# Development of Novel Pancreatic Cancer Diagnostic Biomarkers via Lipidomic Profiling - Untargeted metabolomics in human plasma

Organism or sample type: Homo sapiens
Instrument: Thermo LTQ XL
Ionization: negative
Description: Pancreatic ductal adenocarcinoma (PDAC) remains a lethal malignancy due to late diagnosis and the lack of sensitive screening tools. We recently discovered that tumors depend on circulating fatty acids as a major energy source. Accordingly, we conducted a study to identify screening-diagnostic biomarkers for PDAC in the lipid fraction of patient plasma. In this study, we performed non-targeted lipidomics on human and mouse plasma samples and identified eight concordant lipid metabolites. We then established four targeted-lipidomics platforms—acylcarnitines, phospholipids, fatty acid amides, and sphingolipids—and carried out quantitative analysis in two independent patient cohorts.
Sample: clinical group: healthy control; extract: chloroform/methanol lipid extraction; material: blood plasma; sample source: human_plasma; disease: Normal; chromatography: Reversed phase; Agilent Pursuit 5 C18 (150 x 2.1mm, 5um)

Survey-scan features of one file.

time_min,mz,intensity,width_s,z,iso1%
10.66,344.0,1.8e4,18,-,-
10.80,666.6,6.3e4,11,1,46
10.81,692.6,5.9e4,13,1,48
10.88,682.6,2.6e4,8,-,-
11.01,105.0,3.6e4,17,-,-
11.01,157.0,3.3e4,128,-,-
11.03,139.0,2.3e4,7,-,-
11.04,170.9,2.3e4,7,-,-
11.08,187.1,4.9e4,143,-,-
11.08,201.1,4.2e4,141,-,-
11.08,229.2,4.0e4,138,-,-
11.08,238.9,3.7e4,31,-,-
11.08,215.2,2.8e4,43,-,-
11.08,242.9,2.8e4,24,-,-
11.08,243.2,2.7e4,24,-,-
11.08,257.2,2.6e4,28,-,-
11.18,692.6,3.0e4,9,-,-
11.18,139.0,2.5e4,9,-,-
11.37,845.7,4.1e4,15,1,50
11.37,138.0,2.3e4,18,-,-
11.37,293.2,2.2e4,14,-,-
11.63,243.2,2.3e4,18,-,-
11.81,680.6,4.4e4,13,-,-
11.85,670.6,3.7e4,11,-,-
11.92,103.0,1.1e5,46,-,-
11.93,249.0,1.7e5,53,-,-
11.93,130.0,1.0e5,51,-,-
11.93,316.9,7.4e4,50,-,-
11.93,238.9,5.5e4,46,-,-
11.93,105.0,4.1e4,47,-,-
11.93,243.0,3.8e4,61,-,-
11.93,170.9,3.2e4,44,-,-
11.93,306.9,2.9e4,33,-,-
12.16,139.0,2.7e4,31,-,-
12.41,859.7,5.6e4,17,-,-
12.45,91.0,2.1e4,5,-,-
12.48,860.7,2.8e4,13,-,-
12.58,215.2,2.7e4,46,-,-
12.58,138.0,2.4e4,18,-,-
12.58,257.2,2.4e4,31,-,-
12.59,271.2,2.1e4,5,-,-
12.62,243.2,2.8e4,12,-,-
12.97,694.6,8.2e4,16,1,46
12.97,684.6,6.9e4,16,1,44
12.97,711.6,2.9e4,9,-,-
13.14,306.9,2.8e4,41,-,-
13.14,147.0,2.3e4,15,-,-
13.29,187.1,4.1e4,236,-,-
13.29,159.1,2.7e4,29,-,-
13.54,201.1,3.1e4,218,-,-
13.55,229.2,2.8e4,67,-,-
13.55,157.0,2.6e4,50,-,-
13.63,145.1,3.0e4,98,-,-
13.85,119.9,3.0e4,20,-,-
13.95,159.1,2.6e4,11,-,-
14.55,130.9,2.7e4,18,-,-
14.76,384.9,2.4e4,3,-,-
14.81,130.9,2.7e4,35,-,-
14.93,229.2,2.3e4,18,-,-
15.12,384.9,2.5e4,7,-,-
15.20,145.1,2.6e4,18,-,-
15.23,119.9,2.8e4,16,-,-
15.75,145.1,2.8e4,31,-,-
15.95,130.9,2.8e4,36,-,-
16.08,384.9,2.8e4,15,-,-
16.08,145.1,2.7e4,19,-,-
16.34,119.9,2.9e4,8,-,-
16.44,130.9,2.8e4,10,-,-
16.83,130.9,2.7e4,6,-,-
17.01,147.0,1.6e5,27,-,-
17.01,119.9,8.5e4,27,-,-
17.01,139.0,4.7e4,36,-,-
17.18,130.9,3.2e4,14,-,-
17.35,170.9,7.1e4,47,-,-
17.36,249.0,3.3e5,13,-,-
17.36,316.9,1.6e5,13,-,-
17.36,238.9,1.2e5,35,-,-
17.36,306.9,7.9e4,17,-,-
17.36,384.9,6.0e4,10,-,-
17.42,295.0,1.3e5,13,-,-
17.42,362.9,8.3e4,8,-,-
17.42,378.9,6.8e4,6,-,-
17.43,105.0,7.1e4,49,-,-
17.49,159.0,5.4e5,9,1,13
17.49,227.0,3.2e5,13,-,-
17.50,273.0,1.1e5,4,-,-
17.52,288.9,2.1e5,6,-,-
17.53,148.9,1.2e5,7,-,-
17.53,304.9,1.2e5,7,-,-
17.53,216.9,1.0e5,9,-,-
17.54,191.9,8.0e4,20,-,-
17.56,232.9,1.1e5,108,-,-
17.70,119.9,1.4e5,57,-,-
17.74,91.0,6.6e5,4,-,-
17.85,205.0,7.3e4,39,-,-
17.94,91.0,1.1e6,3,-,-
17.94,147.0,2.0e5,65,-,-
17.94,344.0,9.5e4,34,-,-
17.95,191.9,5.2e4,5,-,-
18.19,91.0,1.2e6,3,-,-
18.35,62.0,8.4e4,5,-,-
18.52,91.0,1.6e6,3,-,-
18.71,91.0,8.6e5,3,-,-
18.83,205.0,5.9e4,6,-,-
18.87,173.1,8.0e4,28,-,-
18.91,91.0,7.7e5,2,-,-
19.13,91.0,7.1e5,8,-,-
19.29,91.0,5.8e5,3,-,-
19.34,91.0,6.4e5,4,-,-
19.44,157.0,6.3e4,3,-,-
19.57,91.0,1.3e6,3,-,-
19.57,157.0,8.2e4,3,-,-
19.69,91.0,1.5e6,5,-,-
19.79,147.0,5.3e4,5,-,-
19.81,205.0,5.7e4,12,-,-
19.90,91.0,6.5e5,2,-,-
